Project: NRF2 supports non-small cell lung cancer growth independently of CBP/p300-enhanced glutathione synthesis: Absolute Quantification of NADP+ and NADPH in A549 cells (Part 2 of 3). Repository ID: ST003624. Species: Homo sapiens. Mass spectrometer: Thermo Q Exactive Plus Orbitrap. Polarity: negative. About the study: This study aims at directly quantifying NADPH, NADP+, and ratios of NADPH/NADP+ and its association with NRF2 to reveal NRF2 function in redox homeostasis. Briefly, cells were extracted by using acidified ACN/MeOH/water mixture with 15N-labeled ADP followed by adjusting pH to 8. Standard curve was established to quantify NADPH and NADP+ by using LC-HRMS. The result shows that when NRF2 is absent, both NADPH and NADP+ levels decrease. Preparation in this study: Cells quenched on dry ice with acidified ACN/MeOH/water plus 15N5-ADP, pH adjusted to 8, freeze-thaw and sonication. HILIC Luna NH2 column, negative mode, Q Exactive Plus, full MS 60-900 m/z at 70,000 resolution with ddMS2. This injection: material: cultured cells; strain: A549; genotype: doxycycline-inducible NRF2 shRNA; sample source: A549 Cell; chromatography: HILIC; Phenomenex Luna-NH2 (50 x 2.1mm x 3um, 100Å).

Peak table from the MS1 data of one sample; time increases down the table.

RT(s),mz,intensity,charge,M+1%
33,61.227,1.9e6,-,-
33,850.025,1.8e6,2,54
33,727.523,1.7e6,2,46
33,620.024,1.5e6,-,-
33,809.526,1.4e6,-,-
33,724.985,1.3e6,-,-
33,720.012,1.2e6,2,54
33,756.543,1.1e6,-,-
33,862.004,1.0e6,-,-
33,339.200,9.7e5,-,-
33,806.989,9.3e5,-,-
33,802.016,9.0e5,-,-
33,790.034,9.0e5,2,83
33,843.017,8.9e5,-,-
33,879.547,8.9e5,2,144
33,309.174,8.8e5,-,-
33,731.993,8.3e5,-,-
33,884.019,7.9e5,-,-
33,731.035,7.6e5,-,-
33,791.984,7.5e5,-,-
33,744.014,7.3e5,2,48
33,605.005,6.8e5,-,-
33,117.260,6.7e5,-,-
33,813.997,5.6e5,-,-
33,679.513,5.4e5,-,-
33,826.017,5.2e5,-,-
33,761.516,4.8e5,-,-
33,691.493,3.8e5,-,-
33,703.514,3.4e5,-,-
33,872.539,3.1e5,-,-
33,79.450,3.1e5,-,-
33,737.007,3.0e5,-,-
33,68.783,1.5e5,-,-
33,797.544,1.6e6,-,-
33,79.452,1.6e6,-,-
33,704.111,1.6e6,1,26
33,749.034,1.3e6,-,-
33,715.541,1.2e6,-,-
33,698.500,1.1e6,-,-
33,529.274,1.0e6,1,32
